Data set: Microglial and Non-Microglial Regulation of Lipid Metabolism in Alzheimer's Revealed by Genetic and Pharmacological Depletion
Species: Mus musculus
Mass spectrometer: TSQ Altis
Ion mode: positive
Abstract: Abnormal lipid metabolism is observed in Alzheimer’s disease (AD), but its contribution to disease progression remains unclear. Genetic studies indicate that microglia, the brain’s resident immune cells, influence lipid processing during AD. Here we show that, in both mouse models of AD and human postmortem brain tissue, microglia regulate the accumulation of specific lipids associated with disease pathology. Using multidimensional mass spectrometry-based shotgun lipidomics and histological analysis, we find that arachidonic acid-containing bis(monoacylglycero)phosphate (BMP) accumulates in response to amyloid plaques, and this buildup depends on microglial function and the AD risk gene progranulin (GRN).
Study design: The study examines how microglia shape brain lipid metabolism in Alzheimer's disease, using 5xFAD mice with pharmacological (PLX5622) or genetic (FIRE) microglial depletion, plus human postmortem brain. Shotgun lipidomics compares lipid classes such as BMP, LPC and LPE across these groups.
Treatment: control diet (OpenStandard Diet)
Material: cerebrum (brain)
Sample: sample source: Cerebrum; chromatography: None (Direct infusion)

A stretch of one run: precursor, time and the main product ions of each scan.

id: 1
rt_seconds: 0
mz: [329.004, 331.272, 338.296, 340.834, 342.506, 343.431, 357.280, 359.000, 363.050, 380.425, 384.373, 386.267, 406.505, 436.246]
height: [438, 872, 565, 430, 460, 697, 999, 403, 486, 496, 352, 808, 901, 604]

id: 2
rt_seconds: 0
mz: [312.034, 328.945, 338.334, 340.916, 344.250, 357.354, 363.006, 366.735, 386.091, 387.116, 389.919, 404.750, 406.416, 407.472]
height: [212, 230, 284, 417, 290, 717, 306, 723, 897, 999, 249, 240, 430, 281]

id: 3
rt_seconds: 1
mz: [301.334, 303.107, 311.216, 326.216, 341.149, 357.420, 362.836, 367.834, 377.810, 381.188, 383.370, 386.360, 406.625, 436.261]
height: [354, 966, 570, 555, 409, 999, 975, 650, 657, 415, 546, 564, 371, 476]

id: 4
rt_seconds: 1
mz: [307.168, 343.344, 349.332, 358.167, 362.935, 365.143, 371.000, 377.917, 380.381, 386.110, 413.086, 415.330, 420.502, 437.312]
height: [290, 320, 260, 287, 999, 369, 299, 343, 446, 596, 340, 497, 320, 391]

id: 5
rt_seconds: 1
mz: [311.401, 314.917, 329.039, 340.968, 343.320, 355.020, 357.408, 363.042, 364.188, 387.311, 397.093, 403.250, 406.459, 436.263]
height: [302, 304, 652, 577, 420, 296, 271, 315, 355, 241, 666, 288, 744, 999]

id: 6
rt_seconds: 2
mz: [311.088, 320.258, 325.013, 329.255, 343.008, 345.142, 358.182, 362.945, 376.001, 378.255, 392.834, 406.444, 407.447, 436.290]
height: [653, 373, 888, 493, 474, 446, 374, 383, 627, 523, 389, 999, 797, 818]

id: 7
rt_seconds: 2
mz: [314.922, 341.168, 342.952, 361.167, 363.205, 371.167, 374.167, 378.480, 386.130, 399.002, 404.334, 406.556, 423.001, 437.216]
height: [739, 682, 422, 349, 437, 454, 349, 410, 763, 967, 490, 999, 608, 348]

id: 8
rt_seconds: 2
mz: [303.080, 313.958, 341.339, 343.055, 357.307, 363.010, 364.005, 365.041, 386.341, 387.093, 394.462, 395.464, 408.584, 449.250]
height: [341, 241, 301, 484, 697, 999, 542, 356, 255, 264, 334, 293, 221, 260]

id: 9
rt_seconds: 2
mz: [300.921, 323.417, 325.392, 326.996, 343.000, 347.241, 348.167, 363.145, 364.172, 371.137, 386.333, 399.293, 436.188, 443.250]
height: [391, 288, 363, 403, 278, 999, 508, 679, 313, 526, 590, 463, 695, 401]

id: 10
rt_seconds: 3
mz: [315.005, 325.334, 327.167, 343.128, 353.462, 361.191, 363.218, 370.838, 386.191, 387.051, 406.341, 423.275, 425.250, 434.083]
height: [431, 255, 392, 480, 235, 320, 501, 197, 410, 280, 999, 551, 272, 210]

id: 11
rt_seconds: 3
mz: [310.990, 333.917, 334.500, 335.172, 348.167, 357.260, 363.029, 364.045, 373.431, 377.239, 385.417, 407.337, 415.083, 424.417]
height: [784, 348, 181, 300, 243, 185, 999, 486, 186, 360, 167, 308, 164, 280]

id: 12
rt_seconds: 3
mz: [319.335, 324.982, 343.325, 347.000, 348.181, 357.401, 363.158, 379.501, 380.502, 386.259, 397.076, 404.251, 422.730, 436.337]
height: [375, 897, 515, 420, 415, 627, 594, 362, 410, 355, 999, 714, 413, 372]
